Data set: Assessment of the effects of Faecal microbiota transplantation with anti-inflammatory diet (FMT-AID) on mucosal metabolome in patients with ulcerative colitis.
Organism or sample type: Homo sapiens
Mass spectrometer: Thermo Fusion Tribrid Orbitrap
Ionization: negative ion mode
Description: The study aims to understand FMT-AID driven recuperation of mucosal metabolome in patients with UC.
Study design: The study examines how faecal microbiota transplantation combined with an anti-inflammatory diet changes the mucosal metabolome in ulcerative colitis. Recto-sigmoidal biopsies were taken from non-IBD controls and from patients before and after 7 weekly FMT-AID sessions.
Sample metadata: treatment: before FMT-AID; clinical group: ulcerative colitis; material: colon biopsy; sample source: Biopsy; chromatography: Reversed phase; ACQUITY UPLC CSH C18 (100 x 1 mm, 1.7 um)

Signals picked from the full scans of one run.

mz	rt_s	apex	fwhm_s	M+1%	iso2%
637.103	235	1.0e4	16	-	-
417.000	235	9.9e3	9	-	-
413.005	235	9.1e3	9	-	-
139.015	235	6.5e3	21	-	-
175.025	235	5.9e3	16	-	-
365.041	237	8.9e4	12	11	-
596.171	237	8.6e4	7	24	-
572.147	237	7.9e4	9	19	-
385.009	237	7.4e4	11	-	-
313.079	237	5.9e4	11	-	-
365.051	237	5.9e4	12	-	-
318.061	237	5.1e4	12	-	-
135.031	237	5.0e4	12	-	-
325.032	237	4.9e4	14	-	-
366.999	237	4.6e4	11	-	-
803.236	237	4.5e4	7	-	-
625.124	237	4.3e4	11	20	-
619.107	237	3.9e4	9	-	-
611.182	237	3.6e4	7	-	-
283.082	237	3.6e4	11	-	-
461.979	237	3.5e4	12	-	-
588.066	237	3.1e4	7	-	-
571.131	237	3.1e4	9	-	-
479.984	237	2.9e4	16	-	-
586.142	237	2.8e4	7	-	-
302.136	237	2.7e4	11	-	-
387.023	237	2.6e4	16	-	-
352.051	237	2.4e4	12	-	-
343.090	237	2.4e4	11	-	-
173.540	237	2.2e4	30	-	-
630.132	237	2.2e4	12	-	-
66.768	237	2.1e4	12	-	-
326.057	237	1.9e4	11	-	-
381.066	237	1.6e4	7	-	-
327.029	237	1.3e4	11	-	-
66.769	237	1.3e4	9	-	-
687.095	237	1.3e4	7	-	-
336.058	237	1.2e4	12	-	-
401.967	237	1.0e4	11	-	-
379.088	237	9.7e3	11	-	-
693.111	237	9.4e3	7	-	-
331.066	237	9.3e3	7	-	-
409.981	237	8.8e3	9	-	-
267.120	239	5.7e4	7	-	-
345.080	239	4.5e4	12	-	-
465.019	239	4.0e4	16	-	-
627.086	239	3.8e4	11	-	-
412.043	239	3.5e4	12	-	-
427.007	239	3.3e4	12	-	-
399.116	239	3.2e4	7	-	-
380.052	239	3.0e4	11	-	-
400.020	239	2.1e4	11	-	-
406.991	239	1.7e4	16	-	-
640.135	239	1.6e4	7	-	-
87.045	239	1.4e4	9	-	-
380.061	239	1.4e4	11	-	-
267.087	239	1.1e4	11	-	-
372.116	239	1.1e4	9	-	-
340.043	239	9.8e3	7	-	-
541.954	239	8.5e3	11	-	-
351.035	239	8.5e3	11	-	-
332.099	239	7.0e3	27	-	-
167.003	241	5.8e4	11	-	-
235.082	241	4.1e4	11	-	-
418.060	241	2.3e4	14	-	-
199.022	241	2.3e4	9	-	-
313.040	241	1.7e4	11	-	-
173.014	241	1.1e4	25	-	-
480.030	241	1.0e4	14	-	-
200.056	241	7.8e3	76	-	-
454.193	242	4.8e4	12	23	-
420.251	242	5.5e3	23	-	-
346.056	244	5.7e4	51	13	-
91.001	244	3.9e4	7	-	-
411.189	244	2.1e4	18	-	-
163.061	244	1.7e4	12	-	-
364.039	246	5.3e4	16	-	-
90.994	246	4.5e4	25	-	-
321.050	246	1.7e4	30	-	-
89.015	246	1.6e4	62	-	-
355.235	246	1.6e4	12	-	-
143.071	246	1.6e4	121	-	-
218.049	246	1.0e4	9	-	-
421.884	246	9.9e3	12	-	-
143.935	246	9.5e3	222	-	-
262.912	246	8.6e3	12	-	-
132.868	246	7.8e3	18	-	-
219.931	246	7.7e3	18	-	-
163.897	246	6.7e3	12	-	-
667.092	246	6.7e3	11	-	-
232.932	246	6.5e3	20	-	-
174.930	246	5.3e3	14	-	-
335.891	248	5.4e4	23	-	-
303.914	248	4.1e4	23	-	-
207.078	248	4.1e4	9	-	-
275.065	248	3.3e4	9	-	-
300.120	248	3.0e4	9	-	-
497.114	248	2.6e4	7	-	-
190.051	248	2.4e4	9	-	-
89.023	248	2.2e4	28	-	-
266.090	248	1.9e4	7	-	-
116.926	248	1.2e4	140	-	-
455.226	248	1.1e4	14	-	-
193.062	248	1.1e4	9	-	-
223.119	248	1.0e4	7	-	-
286.025	248	8.5e3	23	-	-
237.013	248	7.6e3	18	-	-
204.957	248	7.2e3	9	-	-
315.084	250	5.4e4	9	-	-
123.009	250	5.3e4	403	-	-
251.079	250	3.8e4	9	-	-
475.132	250	3.5e4	7	-	-
332.074	250	3.3e4	9	-	-
248.900	250	1.5e4	149	-	-
306.938	250	1.5e4	41	-	-
137.036	250	1.3e4	28	-	-
440.889	250	1.2e4	16	-	-
376.086	250	1.2e4	336	-	-
95.025	250	8.8e3	290	-	-
437.849	250	7.3e3	11	-	-
347.028	250	7.1e3	12	-	-
305.932	250	6.8e3	7	-	-
327.859	250	6.8e3	16	-	-
353.896	251	2.7e4	20	-	-
231.045	251	2.5e4	9	-	-
188.056	251	2.2e4	23	-	-
303.084	251	2.1e4	11	-	-
325.862	251	1.5e4	20	-	-
229.874	251	1.5e4	18	-	-
289.886	251	1.4e4	20	-	-
591.180	251	1.2e4	9	-	-
326.904	251	9.7e3	16	-	-
359.871	251	9.1e3	14	-	-
344.040	251	9.1e3	59	-	-
445.957	251	8.4e3	18	-	-
370.025	251	8.2e3	14	-	-
286.908	251	8.1e3	12	-	-
252.916	251	7.3e3	12	-	-
311.834	251	6.9e3	9	-	-
443.866	251	6.8e3	12	-	-
102.949	251	5.7e3	12	-	-
311.099	253	3.9e4	9	-	-
378.919	253	3.5e4	18	-	-
257.914	253	3.0e4	23	-	-
371.901	253	2.1e4	21	-	-
616.092	253	2.0e4	16	-	-
616.246	253	2.0e4	12	-	-
175.061	253	1.8e4	20	-	-
375.878	253	1.4e4	18	-	-
226.928	253	1.2e4	158	-	-
416.179	253	1.1e4	16	-	-
291.865	253	9.1e3	16	-	-
508.877	253	9.0e3	9	-	-
102.933	253	8.9e3	23	-	-
227.894	253	8.8e3	16	-	-
385.874	253	7.8e3	18	-	-
234.986	253	7.8e3	14	-	-
403.879	253	7.7e3	11	-	-
173.008	253	7.1e3	32	-	-
352.114	253	6.5e3	11	-	-
174.002	255	2.2e4	20	-	-
576.199	255	2.2e4	7	-	-
307.891	255	2.0e4	20	-	-
372.902	255	2.0e4	20	-	-
181.037	255	2.0e4	11	-	-
446.906	255	1.5e4	14	-	-
430.231	255	1.4e4	12	-	-
301.070	255	1.2e4	14	-	-
322.887	255	1.1e4	16	-	-
360.071	255	1.1e4	21	-	-
280.938	255	1.1e4	37	-	-
328.904	255	1.1e4	14	-	-
369.861	255	1.1e4	16	-	-
208.933	255	9.8e3	52	-	-
90.997	255	9.3e3	29	-	-
328.045	255	8.7e3	16	-	-
361.173	255	8.7e3	14	-	-
161.894	255	8.4e3	27	-	-
356.831	255	7.6e3	9	-	-
201.906	255	7.2e3	12	-	-
147.066	257	3.9e4	16	-	-
331.163	257	3.1e4	18	-	-
433.123	257	2.8e4	9	-	-
205.035	257	1.9e4	352	-	-
191.092	257	1.7e4	9	-	-
486.221	257	1.7e4	12	-	-
136.892	257	8.9e3	128	-	-
224.999	257	7.4e3	12	-	-
173.118	257	7.1e3	30	-	-
90.908	257	5.9e3	64	-	-
279.099	258	5.6e4	9	-	-
185.043	258	4.1e4	7	-	-
215.033	258	1.1e4	37	-	-
187.889	258	6.8e3	18	-	-
184.890	258	6.5e3	18	-	-
172.958	258	6.4e3	20	-	-
310.057	260	3.3e4	30	-	-
355.125	260	2.3e4	7	-	-
299.069	260	2.1e4	7	-	-
109.029	260	7.6e3	39	-	-
123.946	260	6.3e3	23	-	-
466.052	260	5.8e3	18	-	-
240.871	260	5.7e3	7	-	-
314.088	262	8.1e4	11	14	-
245.114	262	6.8e4	11	-	-
91.013	262	4.5e4	21	-	-
312.003	262	4.2e4	13	-	-
430.005	262	3.3e4	13	-	-
351.056	262	2.7e4	11	-	-
422.987	262	2.4e4	13	-	-
223.072	262	2.2e4	13	-	-
376.982	262	2.0e4	13	-	-
358.977	262	2.0e4	13	-	-
274.141	262	2.0e4	21	-	-
213.125	262	1.7e4	20	-	-
313.998	262	1.6e4	9	-	-
330.083	262	1.5e4	7	-	-
318.010	262	1.3e4	9	-	-
316.152	262	1.2e4	11	-	-
436.022	262	1.2e4	7	-	-
380.060	262	1.1e4	9	-	-
251.976	262	1.0e4	37	-	-
297.073	262	9.2e3	34	-	-
168.002	262	7.5e3	23	-	-
355.000	264	9.5e4	11	14	-
362.017	264	7.9e4	11	12	-
428.068	264	6.8e4	9	-	-
300.047	264	6.1e4	11	13	-
249.049	264	4.0e4	11	-	-
310.002	264	3.4e4	13	-	-
169.014	264	3.3e4	52	-	-
404.982	264	2.7e4	13	-	-
431.076	264	2.6e4	9	-	-
217.119	264	2.3e4	18	-	-
246.994	264	2.3e4	9	-	-
368.034	264	2.3e4	11	-	-
263.997	264	2.2e4	9	-	-
542.061	264	2.2e4	9	-	-
265.004	264	2.0e4	9	-	-
351.005	264	1.8e4	7	-	-
337.044	264	1.8e4	48	-	-
257.078	264	1.7e4	11	-	-
147.045	264	1.4e4	13	-	-
159.030	264	1.3e4	332	-	-
352.984	264	1.3e4	9	-	-
173.009	264	1.2e4	41	-	-
423.988	264	1.2e4	11	-	-
298.966	264	1.1e4	7	-	-
490.975	264	9.2e3	9	-	-
273.002	264	9.1e3	163	-	-
197.058	264	8.2e3	30	-	-
244.130	264	8.1e3	14	-	-
360.956	264	7.7e3	7	-	-
437.583	266	3.4e4	7	30	-
387.115	266	2.8e4	163	-	-
300.182	266	2.5e4	7	-	-
435.126	266	2.4e4	11	-	-
609.108	266	1.8e4	9	-	-
314.136	266	1.7e4	7	-	-
426.069	266	1.6e4	11	-	-
497.992	266	1.5e4	7	-	-
402.200	266	1.3e4	25	-	-
270.146	266	1.2e4	13	-	-
379.990	266	1.2e4	11	-	-
399.151	266	1.2e4	11	-	-
472.970	266	1.1e4	11	-	-
491.975	266	8.7e3	9	-	-
127.004	266	8.5e3	195	-	-
633.087	266	8.3e3	13	-	-
188.888	266	7.9e3	41	-	-
218.964	266	7.5e3	14	-	-
588.075	266	7.2e3	25	-	-
639.119	267	2.7e4	9	-	-
445.580	267	2.5e4	11	-	-
655.114	267	1.8e4	9	-	-
296.100	267	1.2e4	13	-	-
418.195	267	1.2e4	7	-	-
341.109	267	9.7e3	43	-	-
116.931	267	9.4e3	45	-	-
253.083	269	5.5e4	9	-	-
91.013	269	5.1e4	18	-	-
158.046	269	1.9e4	377	-	-
155.035	269	9.9e3	354	-	-
174.981	269	6.1e3	14	-	-
395.007	271	6.1e4	7	-	-
490.982	271	2.8e4	7	-	-
397.004	271	1.9e4	7	-	-
171.947	271	1.3e4	199	-	-
163.941	271	9.7e3	98	-	-
228.124	271	8.7e3	153	-	-
176.035	271	6.4e3	25	-	-
165.042	273	5.6e4	9	-	-
353.896	273	2.9e4	149	-	-
374.157	273	2.5e4	11	-	-
462.221	273	2.0e4	9	-	-
366.131	273	1.9e4	9	-	-
89.026	273	1.8e4	39	-	-
638.194	273	1.7e4	7	-	-
337.888	273	6.4e3	23	-	-
91.099	273	6.1e3	20	-	-
304.079	275	4.8e4	9	-	-
277.060	275	3.6e4	9	-	-
241.083	275	3.4e4	9	-	-
297.084	275	2.9e4	9	-	-
246.887	275	2.6e4	240	-	-
365.884	275	2.5e4	130	-	-
294.085	275	2.3e4	7	-	-
301.152	275	1.4e4	11	-	-
673.079	275	1.0e4	69	-	-
148.939	275	8.1e3	50	-	-
103.920	275	6.7e3	45	-	-
298.070	276	3.9e4	75	-	-
149.024	276	3.2e4	194	-	-
146.923	276	3.1e4	39	-	-
626.243	276	2.4e4	11	-	-
314.074	276	1.3e4	9	-	-
142.929	276	9.5e3	235	-	-
281.089	276	8.5e3	11	-	-
219.931	276	7.0e3	13	-	-
288.935	276	6.9e3	64	-	-
155.071	276	6.3e3	20	-	-
651.098	278	8.0e4	55	-	-
394.112	278	7.1e4	11	15	-
293.115	278	1.5e4	9	-	-
141.019	278	1.5e4	421	-	-
278.104	278	1.4e4	7	-	-
462.100	278	1.4e4	9	-	-
472.110	278	1.2e4	27	-	-
477.566	278	1.1e4	98	-	-
425.042	278	1.0e4	7	-	-
436.173	278	1.0e4	9	-	-
231.871	278	7.4e3	46	-	-
197.963	278	6.8e3	16	-	-
236.093	280	6.4e4	11	-	-
476.141	280	6.2e4	9	21	-
205.072	280	4.9e4	460	-	-
474.126	280	4.5e4	9	-	-
201.124	280	3.2e4	16	-	-
112.999	280	2.2e4	21	-	-
271.076	280	1.3e4	9	-	-
197.902	280	1.2e4	103	-	-
447.210	280	1.1e4	20	-	-
458.078	280	1.0e4	20	-	-
258.146	280	1.0e4	12	-	-
362.101	280	9.7e3	7	-	-
283.913	280	8.6e3	52	-	-
191.056	280	8.5e3	71	-	-
265.851	280	8.1e3	46	-	-
241.892	280	8.0e3	52	-	-
447.102	280	7.5e3	7	-	-
426.050	280	7.3e3	7	-	-
277.877	280	7.3e3	52	-	-
310.937	280	7.0e3	20	-	-
90.994	282	4.9e4	18	-	-
595.142	282	2.5e4	11	-	-
328.152	282	2.4e4	9	-	-
170.046	282	1.8e4	284	-	-
126.031	282	1.7e4	489	-	-
398.168	282	1.7e4	9	-	-
89.015	282	1.6e4	25	-	-
371.047	282	1.6e4	16	-	-
227.894	282	1.1e4	50	-	-
208.935	282	1.0e4	46	-	-
291.865	282	8.2e3	68	-	-
222.950	282	7.5e3	21	-	-
356.831	282	7.4e3	44	-	-
166.975	282	7.2e3	20	-	-
163.897	282	6.9e3	50	-	-
303.060	283	9.3e4	14	12	-
225.088	283	6.4e4	9	-	-
187.109	283	5.0e4	16	-	-
156.067	283	2.0e4	421	-	-
379.995	283	1.7e4	12	-	-
611.137	283	1.7e4	18	-	-
226.070	283	1.6e4	7	-	-
314.172	283	1.5e4	9	-	-
141.056	283	1.2e4	336	-	-
433.018	283	1.0e4	9	-	-
381.004	283	9.9e3	9	-	-
433.872	283	5.6e3	12	-	-
488.178	285	7.6e4	11	23	-
388.065	285	6.5e4	256	-	-
307.891	285	2.5e4	164	-	-
299.046	285	2.1e4	7	-	-
423.002	285	2.0e4	69	-	-
314.136	285	2.0e4	11	-	-
652.101	285	1.8e4	46	-	-
279.062	285	1.7e4	21	-	-
365.031	285	1.6e4	12	-	-
336.891	285	1.0e4	59	-	-
172.061	285	9.6e3	169	-	-
320.887	285	8.4e3	48	-	-
232.935	285	6.9e3	32	-	-
76.012	285	6.6e3	37	-	-
309.109	287	9.3e4	7	14	-
91.013	287	4.9e4	12	-	-
231.135	287	1.8e4	23	-	-
650.231	287	1.7e4	11	-	-
640.103	287	1.3e4	23	-	-
279.135	287	7.6e3	9	-	-
